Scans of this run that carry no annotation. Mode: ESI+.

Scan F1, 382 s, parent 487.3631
top (>50%): 487.3624. mid (4-15%): 158.9673; 90.9754; 128.9532; 226.9509.

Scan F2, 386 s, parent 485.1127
top (>50%): 485.1136. low (<4%): 147.0012.

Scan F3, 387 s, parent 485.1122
top (>50%): 485.1128. mid (4-15%): 295.1558. low (<4%): 226.9512; 158.9665.

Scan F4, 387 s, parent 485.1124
top (>50%): 485.1102. mid (4-15%): 216.9246.

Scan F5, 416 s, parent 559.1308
top (>50%): 559.1315. low (<4%): 90.9762; 158.9635; 216.9281; 226.9495; 200.9551.

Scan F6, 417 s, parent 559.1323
top (>50%): 559.1321. low (<4%): 226.9526; 158.9685.

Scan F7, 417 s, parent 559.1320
top (>50%): 559.1306. mid (4-15%): 158.9648; 226.9552. low (<4%): 90.9744; 218.9182; 216.9218; 80.9508; 128.9548.

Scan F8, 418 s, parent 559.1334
top (>50%): 559.1313. mid (4-15%): 226.9531; 216.9242. low (<4%): 90.9759; 218.9193.

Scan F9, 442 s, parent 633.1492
top (>50%): 633.1506. mid (4-15%): 226.9524; 158.9648. low (<4%): 90.9762; 294.8595; 226.8764; 362.9267; 362.8462.

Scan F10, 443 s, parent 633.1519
top (>50%): 633.1500. high (15-50%): 226.9530. mid (4-15%): 158.9646; 90.9772. low (<4%): 294.8670; 362.9278; 200.9573; 226.8753; 362.8477.

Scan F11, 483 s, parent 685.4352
top (>50%): 685.4363. low (<4%): 226.9511; 683.6358; 216.9222; 158.9626; 200.9512; 336.9303; 242.9456; 174.9580; 683.5931; 80.9472; 90.9760; 682.5276; 682.4844.

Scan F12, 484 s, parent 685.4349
top (>50%): 685.4375. low (<4%): 216.9244; 226.9544; 682.4788; 123.0411.

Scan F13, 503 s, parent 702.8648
top (>50%): 226.9524. high (15-50%): 158.9639. mid (4-15%): 362.9292; 90.9777; 701.1476. low (<4%): 430.9149; 227.9597; 700.8213; 200.9552; 671.3892.

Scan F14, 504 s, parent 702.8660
top (>50%): 226.9520. high (15-50%): 158.9646. mid (4-15%): 362.9250; 90.9754; 430.9142; 294.9392. low (<4%): 701.1558; 200.9501; 228.9585; 700.8277; 227.9575; 699.6201.

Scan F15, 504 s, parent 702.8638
top (>50%): 226.9519. high (15-50%): 158.9649; 362.9259. mid (4-15%): 700.8198; 294.9379. low (<4%): 430.9142; 227.9541; 701.1531; 200.9529; 90.9770; 700.6133.

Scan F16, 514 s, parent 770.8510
top (>50%): 226.9524. high (15-50%): 362.9270; 158.9652; 430.9164. mid (4-15%): 90.9765; 294.9415. low (<4%): 200.9539; 498.9041; 227.9584.

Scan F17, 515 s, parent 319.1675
top (>50%): 319.1676. high (15-50%): 184.8884. mid (4-15%): 213.1129; 237.1130; 238.1168.

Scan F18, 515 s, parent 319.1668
top (>50%): 319.1667. high (15-50%): 213.1124. mid (4-15%): 184.8903; 278.1400; 237.1148; 238.1103; 279.1418. low (<4%): 236.1023; 107.0595.

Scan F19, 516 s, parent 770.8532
top (>50%): 226.9520. high (15-50%): 362.9261. mid (4-15%): 430.9153; 158.9651; 294.9398; 90.9753. low (<4%): 227.9562.

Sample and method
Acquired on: maXis
Sample: run type: blank; method: positive polarity, maXis Q-TOF
Title: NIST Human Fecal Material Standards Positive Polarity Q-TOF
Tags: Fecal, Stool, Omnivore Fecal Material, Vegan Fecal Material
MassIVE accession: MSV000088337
